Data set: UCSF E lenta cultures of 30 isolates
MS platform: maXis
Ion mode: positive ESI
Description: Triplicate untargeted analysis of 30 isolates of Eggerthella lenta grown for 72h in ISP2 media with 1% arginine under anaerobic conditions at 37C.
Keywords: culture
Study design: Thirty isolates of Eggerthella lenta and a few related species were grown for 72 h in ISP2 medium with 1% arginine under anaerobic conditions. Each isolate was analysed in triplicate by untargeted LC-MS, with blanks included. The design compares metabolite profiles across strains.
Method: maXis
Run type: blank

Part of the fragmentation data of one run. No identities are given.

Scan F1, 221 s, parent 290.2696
<mzs>80.9449 103.9488 139.0076 161.0154 197.0853 204.0537 242.2469 247.0904 281.1343 290.2726</mzs>
<intensities>60 52 84 52 54 52 219 57 64 1000</intensities>

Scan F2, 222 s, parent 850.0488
<mzs>139.0050 175.9886 185.9517 227.9327 228.9132 245.9399 344.9347 808.0015 808.9948 850.0553</mzs>
<intensities>57 72 70 116 56 86 53 1000 233 61</intensities>

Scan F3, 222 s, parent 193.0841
<mzs>121.0039 135.0456 140.9964 143.0399 156.0634 160.0358 164.9834 168.9437 171.0386 193.0865</mzs>
<intensities>551 808 397 500 461 449 461 1000 410 769</intensities>

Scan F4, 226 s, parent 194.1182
<mzs>125.0479 135.0428 135.9615 142.0206 154.9451 164.0309 167.0575 177.0274 188.9223 194.1160</mzs>
<intensities>100 139 126 203 119 89 106 155 97 1000</intensities>

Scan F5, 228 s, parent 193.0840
<mzs>84.9986 111.1146 123.0418 125.9678 132.0507 135.0445 139.0086 142.9611 172.0183 181.0640</mzs>
<intensities>290 269 276 338 241 1000 462 276 290 255</intensities>

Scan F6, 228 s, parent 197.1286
<mzs>79.0522 80.0225 97.9890 99.0425 102.9697 119.0882 126.0906 174.9912 183.0792 197.1247</mzs>
<intensities>170 142 119 133 156 138 179 142 225 1000</intensities>

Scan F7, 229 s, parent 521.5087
<mzs>139.0027 166.0878 169.0190 395.4847 434.2267 442.4927 451.4971 451.9928 498.4940 507.4993</mzs>
<intensities>331 216 271 229 254 313 356 280 1000 517</intensities>

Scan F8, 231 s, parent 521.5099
<mzs>172.9419 184.0775 237.1072 249.0007 442.4874 451.4874 463.2643 498.4915 498.9861 507.4981</mzs>
<intensities>124 124 119 121 249 279 142 1000 236 342</intensities>

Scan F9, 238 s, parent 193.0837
<mzs>82.9811 84.9579 107.0246 141.9683 147.0537 149.1354 153.0539 156.0614 167.1196 189.0418</mzs>
<intensities>657 628 743 571 729 643 714 657 1000 857</intensities>

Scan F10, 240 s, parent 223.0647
<mzs>99.0190 132.9873 151.0247 158.9691 162.9650 177.0887 180.9387 191.0009 199.9910 207.0305</mzs>
<intensities>291 282 325 350 282 496 359 367 342 1000</intensities>

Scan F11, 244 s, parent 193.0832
<mzs>98.0532 112.0882 125.0358 135.0317 143.0527 150.0792 153.9467 170.9601 179.0009 193.0860</mzs>
<intensities>634 476 1000 683 561 463 463 537 488 841</intensities>

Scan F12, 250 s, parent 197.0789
<mzs>94.0185 98.0601 101.0590 107.0851 108.0864 115.9577 139.0746 154.0707 164.0560 165.0685</mzs>
<intensities>956 760 782 848 760 739 717 739 1000 782</intensities>

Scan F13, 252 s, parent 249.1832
<mzs>102.9625 108.0962 125.0580 166.9449 171.0332 179.0030 180.0693 224.8951 224.9994 249.1820</mzs>
<intensities>72 66 70 74 88 63 63 61 63 1000</intensities>

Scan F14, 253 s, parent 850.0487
<mzs>123.0406 299.9297 317.1227 339.8827 357.9568 359.9438 807.9965 808.0748 808.9998 850.0416</mzs>
<intensities>132 83 75 87 83 78 1000 177 158 164</intensities>

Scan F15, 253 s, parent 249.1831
<mzs>138.0525 147.0303 159.0494 163.0751 186.9754 198.0521 231.1030 234.1900 236.7762 249.1817</mzs>
<intensities>67 53 61 54 53 64 78 78 68 1000</intensities>

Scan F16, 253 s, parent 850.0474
<mzs>157.0167 164.9647 173.9495 227.9285 228.9103 236.9530 319.9332 675.9897 807.9943 808.9916</mzs>
<intensities>74 88 124 122 149 120 80 132 1000 238</intensities>

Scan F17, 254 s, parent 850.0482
<mzs>166.9521 175.9878 185.9538 245.9319 285.1029 543.9783 675.9769 808.0031 809.0059 850.0587</mzs>
<intensities>65 104 55 65 53 65 249 1000 197 69</intensities>

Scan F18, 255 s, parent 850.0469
<mzs>123.0432 152.8957 167.9330 222.9741 228.9103 299.9318 675.9744 808.0022 809.0060 850.0403</mzs>
<intensities>141 84 95 78 77 77 210 1000 201 254</intensities>

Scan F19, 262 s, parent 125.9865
<mzs>76.0088 80.0488 84.9590 102.9501 115.9695 116.9737 117.9420 120.9765 123.0124 125.9876</mzs>
<intensities>68 48 1000 73 35 48 44 30 58 52</intensities>

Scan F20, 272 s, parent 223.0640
<mzs>121.9176 140.0070 141.9563 169.1196 183.0995 191.0015 199.0746 207.0355 209.0168 223.0657</mzs>
<intensities>130 154 191 130 177 167 177 555 227 1000</intensities>

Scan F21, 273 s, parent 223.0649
<mzs>83.0859 101.9476 108.0501 130.0284 157.0184 165.1302 177.1137 191.0022 207.0317 207.1417</mzs>
<intensities>442 350 392 350 400 350 375 792 1000 342</intensities>

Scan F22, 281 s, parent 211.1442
<mzs>86.0968 98.0612 113.0376 149.0103 153.0926 153.1685 178.0817 187.0088 193.0238 211.1471</mzs>
<intensities>108 172 108 108 203 125 111 147 161 1000</intensities>

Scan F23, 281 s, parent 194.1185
<mzs>95.0888 109.0678 123.0439 139.1140 143.0504 154.9559 164.0685 169.9518 170.0886 194.1207</mzs>
<intensities>147 220 202 202 123 129 167 135 111 1000</intensities>

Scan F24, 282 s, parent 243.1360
<mzs>83.0832 109.0635 117.0670 125.9915 128.0532 139.0422 160.9986 170.0952 191.0583 243.1372</mzs>
<intensities>89 102 95 86 91 102 95 93 111 1000</intensities>

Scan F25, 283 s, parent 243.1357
<mzs>115.0062 128.1200 148.9013 169.0151 169.0868 188.1156 212.0854 216.9945 220.0177 243.1366</mzs>
<intensities>36 44 45 38 57 38 41 38 59 1000</intensities>

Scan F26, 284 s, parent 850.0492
<mzs>123.0785 248.9243 299.2507 428.1827 543.9596 675.9802 807.9990 808.9932 809.0455 850.0463</mzs>
<intensities>95 95 100 110 98 161 1000 265 108 131</intensities>

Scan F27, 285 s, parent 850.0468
<mzs>245.9357 246.9204 269.0648 403.1932 635.9515 655.9921 792.8334 808.0027 809.0001 850.0558</mzs>
<intensities>112 137 85 88 82 83 82 1000 208 148</intensities>

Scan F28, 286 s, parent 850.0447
<mzs>183.0557 216.9567 245.9351 299.2530 424.0528 451.9493 675.9971 807.9982 809.0049 850.0499</mzs>
<intensities>50 54 54 78 50 62 71 1000 133 202</intensities>

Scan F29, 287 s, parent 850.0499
<mzs>139.0076 227.9250 247.0646 317.9344 319.9378 408.0431 532.3791 808.0007 808.9960 850.0498</mzs>
<intensities>67 160 67 57 57 57 62 1000 197 171</intensities>

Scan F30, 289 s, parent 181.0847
<mzs>123.0797 123.1155 124.0853 129.0322 138.9902 139.1138 140.9530 157.9831 167.0415 181.0852</mzs>
<intensities>391 210 169 177 206 156 156 230 173 1000</intensities>
